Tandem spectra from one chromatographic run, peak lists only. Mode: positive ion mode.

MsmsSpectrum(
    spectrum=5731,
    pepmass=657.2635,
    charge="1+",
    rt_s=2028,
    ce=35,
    mzs=[207.110, 189.106, 396.992, 414.966, 206.070, 379.127, 433.041, 276.951, 248.862, 231.128, 275.119],
    intensities=[100, 39, 22, 19, 13, 6, 4, 3, 3, 3, 2]
)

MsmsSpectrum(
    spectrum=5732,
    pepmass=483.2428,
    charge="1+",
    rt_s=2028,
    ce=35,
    mzs=[465.197, 447.341, 335.276, 295.109, 473.811, 153.081, 321.159, 363.284, 350.766, 302.928, 435.135, 381.040, 361.081, 188.921],
    intensities=[100, 15, 15, 14, 11, 10, 9, 9, 9, 9, 9, 8, 8, 7]
)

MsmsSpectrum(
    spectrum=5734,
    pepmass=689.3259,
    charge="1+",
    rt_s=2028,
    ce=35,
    mzs=[294.965, 207.109, 671.462, 333.015, 285.117, 258.958, 629.768, 303.006, 557.247, 482.289, 628.778, 483.116, 206.100, 670.591],
    intensities=[100, 69, 33, 28, 23, 21, 21, 20, 17, 16, 13, 13, 12, 12]
)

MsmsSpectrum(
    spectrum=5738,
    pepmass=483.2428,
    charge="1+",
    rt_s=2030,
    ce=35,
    mzs=[465.206, 351.035, 447.231, 321.321, 153.052, 303.195, 335.287, 429.187, 289.322, 319.166, 295.057, 362.783, 441.900, 379.841],
    intensities=[100, 21, 17, 16, 15, 10, 9, 8, 8, 8, 7, 6, 6, 6]
)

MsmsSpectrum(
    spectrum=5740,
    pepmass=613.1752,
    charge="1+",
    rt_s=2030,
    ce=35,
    mzs=[595.219, 577.226, 475.206, 596.224, 559.308, 578.277, 451.166, 493.055, 560.210, 457.287, 476.205, 541.111],
    intensities=[100, 75, 15, 15, 13, 12, 6, 5, 3, 3, 3, 3]
)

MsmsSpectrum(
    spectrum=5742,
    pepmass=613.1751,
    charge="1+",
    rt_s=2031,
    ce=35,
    mzs=[595.165, 577.208, 559.369, 475.221, 457.311, 492.982, 541.117],
    intensities=[100, 60, 9, 9, 3, 2, 2]
)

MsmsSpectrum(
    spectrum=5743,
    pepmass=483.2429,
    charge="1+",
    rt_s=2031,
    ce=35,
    mzs=[465.242, 321.199, 474.140, 153.104, 447.309, 335.328, 319.268, 441.985, 302.789, 439.213, 466.369, 361.230, 351.177, 295.095],
    intensities=[100, 28, 22, 18, 17, 15, 14, 13, 10, 10, 9, 9, 9, 9]
)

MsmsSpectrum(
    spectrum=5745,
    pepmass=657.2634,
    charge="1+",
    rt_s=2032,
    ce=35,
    mzs=[207.137, 189.110, 397.175, 414.983, 206.193, 639.465, 379.226, 248.950, 453.251, 432.297, 450.321, 638.469, 580.599, 277.047],
    intensities=[100, 37, 16, 14, 14, 6, 6, 4, 4, 3, 3, 2, 2, 2]
)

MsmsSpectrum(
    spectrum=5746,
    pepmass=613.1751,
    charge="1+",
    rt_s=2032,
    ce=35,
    mzs=[595.180, 577.230, 559.221, 596.246, 475.095, 578.266, 493.036, 457.349, 451.191, 560.144],
    intensities=[100, 77, 12, 11, 10, 7, 5, 4, 4, 2]
)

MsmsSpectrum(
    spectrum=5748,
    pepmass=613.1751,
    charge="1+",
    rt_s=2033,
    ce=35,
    mzs=[595.160, 577.171, 559.240, 475.330, 457.268, 493.089, 451.138, 541.184],
    intensities=[100, 61, 10, 6, 3, 3, 2, 2]
)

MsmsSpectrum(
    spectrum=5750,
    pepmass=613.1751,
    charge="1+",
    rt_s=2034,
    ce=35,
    mzs=[595.185, 577.246, 559.263, 475.152, 596.199, 578.336, 492.989, 451.210, 457.324, 541.289],
    intensities=[100, 73, 14, 13, 8, 7, 5, 4, 4, 3]
)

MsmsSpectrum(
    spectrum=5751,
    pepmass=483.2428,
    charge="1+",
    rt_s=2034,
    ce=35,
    mzs=[465.109, 321.039, 335.225, 289.194, 350.998, 337.186, 474.424, 319.260, 153.066, 295.015, 446.542, 303.012, 447.327, 437.303],
    intensities=[100, 19, 12, 11, 10, 7, 6, 6, 6, 5, 5, 5, 5, 4]
)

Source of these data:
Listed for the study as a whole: Petroselinum crispum, blank sample
Mass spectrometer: LTQ-FT (Thermo Fisher Scientific)
Run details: tissue: shoot; cultivar: Paramount; organism: Petroselinum crispum
Data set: LC-MS analysis of parsley
Accession: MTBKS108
